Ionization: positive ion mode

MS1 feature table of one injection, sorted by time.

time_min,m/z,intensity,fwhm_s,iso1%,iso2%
5.22,357.138,6.5e1,4,-,-
5.23,786.225,2.6e1,4,81,-
5.23,449.108,2.4e1,5,-,-
5.23,743.253,4.9e1,3,-,-
5.24,801.249,7.6e1,3,-,-
5.24,105.033,4.7e1,3,-,-
5.24,550.249,3.7e1,6,-,-
5.24,123.046,3.6e1,4,-,-
5.25,401.155,4.5e1,7,-,-
5.25,263.977,3.2e1,5,-,-
5.26,550.240,3.0e1,4,-,-
5.27,891.187,3.6e1,2,-,-
5.28,141.961,3.5e1,22,-,-
5.29,741.204,3.4e1,4,-,-
5.29,829.189,7.8e1,6,47,-
5.29,1499.373,4.3e1,3,-,-
5.30,1530.314,7.4e1,4,119,70
5.30,1477.374,5.3e1,3,-,-
5.30,525.123,4.9e1,6,-,-
5.30,1242.401,4.2e1,2,-,-
5.30,469.042,3.7e1,4,-,-
5.30,589.076,3.1e1,5,-,-
5.30,1970.021,2.7e1,3,-,-
5.31,522.249,8.5e1,6,-,-
5.31,829.181,6.6e1,4,56,-
5.31,983.242,2.7e1,3,-,-
5.31,330.074,2.5e1,4,-,-
5.32,509.131,2.7e1,4,-,-
5.33,689.211,3.7e1,3,27,-
5.34,846.220,2.4e1,3,-,-
5.35,507.110,7.1e1,3,-,-
5.35,351.073,6.2e1,4,-,-
5.35,771.206,5.0e1,6,-,-
5.36,195.138,6.5e1,3,-,-
5.36,266.062,3.0e1,3,-,-
5.37,801.221,3.1e1,6,-,-
5.40,835.273,8.5e1,3,38,38
5.41,128.954,3.8e1,4,-,-
5.42,520.231,6.3e1,7,21,-
5.42,347.080,2.9e1,3,-,-
5.44,128.952,4.5e1,19,-,-
5.44,684.198,2.9e1,4,-,-
5.45,775.210,7.9e1,3,-,-
5.45,771.234,6.0e1,3,-,-
5.47,685.183,3.6e1,3,-,-
5.47,741.208,3.5e1,5,-,-
5.47,492.129,2.1e1,5,-,-
5.48,803.266,2.6e1,3,-,-
5.49,283.155,4.8e1,4,-,-
5.49,392.257,3.6e1,4,-,-
5.50,441.199,4.0e1,4,-,-
5.50,481.206,3.9e1,3,-,-
5.50,269.175,2.3e1,4,-,-
5.52,773.248,6.7e1,5,-,-
5.52,829.225,2.4e1,3,-,-
5.52,655.182,2.3e1,3,-,-
5.52,479.130,2.3e1,5,-,-
5.53,771.216,7.6e1,5,46,-
5.53,772.231,3.5e1,10,-,-
5.54,711.191,8.2e1,4,-,-
5.54,714.202,7.3e1,3,-,-
5.54,517.166,4.0e1,3,-,-
5.54,653.199,2.9e1,4,-,-
5.54,492.117,2.6e1,4,-,-
5.54,765.198,2.3e1,3,-,-
5.54,823.237,2.0e1,7,-,-
5.55,491.125,6.4e1,3,-,-
5.55,672.209,3.3e1,4,-,-
5.55,641.187,2.6e1,3,-,-
5.55,712.183,2.6e1,4,-,-
5.55,285.172,2.4e1,6,-,-
5.56,492.138,2.1e1,2,-,-
5.56,715.188,8.2e1,4,56,-
5.57,557.169,6.1e1,5,-,-
5.57,225.042,2.3e1,3,-,-
5.58,557.162,7.3e1,4,-,-
5.58,836.273,3.5e1,3,-,-
5.58,596.293,2.7e1,3,-,-
5.59,433.238,8.0e1,4,-,-
5.59,595.298,6.4e1,3,-,-
5.60,667.207,2.6e1,3,-,-
5.63,468.233,4.7e1,4,-,-
5.64,141.959,2.9e1,6,-,-
5.65,563.286,5.6e1,3,-,-
5.67,581.221,2.0e1,3,-,-
5.69,589.161,3.5e1,3,-,-
5.70,659.165,8.6e1,3,-,-
5.71,741.202,6.0e1,5,-,-
5.71,130.970,4.9e1,4,-,-
5.71,423.182,2.8e1,3,-,-
5.72,741.210,7.9e1,5,-,-
5.72,491.110,2.1e1,3,-,-
5.72,774.274,5.3e1,2,-,-
5.72,515.248,3.8e1,3,-,-
5.73,671.201,3.2e1,4,-,-
5.75,285.168,2.4e1,5,-,-
5.78,330.075,3.8e1,5,-,-
5.78,461.195,3.0e1,4,-,-
5.80,130.968,5.2e1,31,-,-
5.80,659.163,3.7e1,3,-,-
